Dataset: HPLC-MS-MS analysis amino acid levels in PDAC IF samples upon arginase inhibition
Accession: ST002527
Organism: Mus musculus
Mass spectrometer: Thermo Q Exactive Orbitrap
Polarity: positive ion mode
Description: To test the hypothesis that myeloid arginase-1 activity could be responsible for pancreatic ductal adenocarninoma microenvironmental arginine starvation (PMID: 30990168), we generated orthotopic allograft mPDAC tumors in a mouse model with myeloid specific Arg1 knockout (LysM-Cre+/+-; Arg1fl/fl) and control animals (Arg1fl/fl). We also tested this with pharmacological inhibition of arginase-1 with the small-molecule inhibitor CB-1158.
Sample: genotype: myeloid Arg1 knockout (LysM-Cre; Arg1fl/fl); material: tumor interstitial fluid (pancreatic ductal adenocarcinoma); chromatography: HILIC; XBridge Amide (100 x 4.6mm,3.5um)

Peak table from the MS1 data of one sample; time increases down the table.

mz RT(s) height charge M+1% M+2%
244.071 404 5.1e4 - - -
230.175 404 4.8e4 - - -
180.138 404 4.4e4 - - -
126.128 404 4.4e4 - - -
189.088 404 4.0e4 - - -
235.975 404 3.7e4 - - -
228.097 404 3.5e4 - - -
234.961 404 3.3e4 - - -
239.106 404 3.0e4 - - -
146.171 404 3.0e4 - - -
251.949 404 2.8e4 - - -
226.191 405 6.5e4 - - -
191.008 405 4.5e4 - - -
172.852 405 4.0e4 - - -
206.982 405 3.9e4 - - -
181.022 405 3.7e4 - - -
190.972 405 2.7e4 - - -
284.982 407 1.2e5 - - -
158.012 407 1.1e5 - - -
306.965 407 8.7e4 - - -
232.049 407 7.5e4 - - -
191.023 407 6.9e4 - - -
175.045 407 4.8e4 - - -
359.228 407 4.5e4 - - -
181.020 407 4.0e4 - - -
178.134 408 6.2e5 1 10 -
264.054 408 5.9e5 1 8 -
199.001 408 5.6e5 - - -
197.103 408 4.9e5 1 9 -
182.032 408 3.7e5 - - -
196.952 408 3.0e5 - - -
227.223 408 2.1e5 - - -
200.997 408 2.1e5 - - -
316.161 408 1.7e5 - - -
94.930 408 1.4e5 - - -
322.938 408 1.0e5 - - -
78.956 408 1.0e5 - - -
258.108 408 9.1e4 - - -
258.170 408 7.2e4 - - -
139.915 408 7.2e4 - - -
319.165 408 5.9e4 - - -
176.875 408 5.6e4 - - -
269.009 408 5.3e4 - - -
378.071 408 5.0e4 - - -
280.154 408 4.8e4 - - -
157.133 408 4.1e4 - - -
354.941 408 4.0e4 - - -
252.972 408 3.8e4 - - -
254.911 408 3.7e4 - - -
183.024 408 3.7e4 - - -
216.220 408 3.5e4 - - -
75.055 408 3.4e4 - - -
179.008 408 3.3e4 - - -
74.079 408 3.3e4 - - -
202.994 408 2.9e4 - - -
129.139 410 7.3e5 1 7 -
237.979 410 6.7e5 - - -
232.202 410 5.2e5 1 11 -
278.955 410 4.7e5 1 7 7
199.039 410 4.5e5 - - -
223.273 410 3.6e5 1 13 -
234.917 410 2.7e5 - - -
216.207 410 1.3e5 - - -
112.112 410 1.3e5 - - -
115.050 410 1.3e5 - - -
160.901 410 1.2e5 - - -
210.267 410 9.3e4 - - -
316.920 410 9.1e4 - - -
244.249 410 7.6e4 - - -
160.181 410 7.2e4 - - -
204.220 410 6.9e4 - - -
144.927 410 6.4e4 - - -
236.915 410 6.0e4 - - -
180.987 410 5.5e4 - - -
147.162 410 5.5e4 - - -
222.267 410 5.4e4 - - -
344.983 410 4.9e4 - - -
268.998 410 4.8e4 - - -
212.104 410 4.7e4 - - -
214.963 410 3.3e4 - - -
114.055 410 3.1e4 - - -
166.123 410 3.0e4 - - -
208.075 410 2.9e4 - - -
211.273 411 7.5e5 - - -
202.969 411 7.0e5 1 5 7
284.126 411 6.4e5 1 12 -
268.152 411 5.1e5 1 14 -
184.064 411 3.1e5 - - -
294.929 411 2.9e5 - - -
201.065 411 2.3e5 - - -
300.946 411 1.5e5 - - -
360.958 411 1.4e5 - - -
227.970 411 1.2e5 - - -
284.972 411 1.2e5 - - -
218.033 411 1.1e5 - - -
376.932 411 1.0e5 - - -
213.160 411 9.1e4 - - -
161.992 411 6.6e4 - - -
296.927 411 6.0e4 - - -
75.057 411 5.9e4 - - -
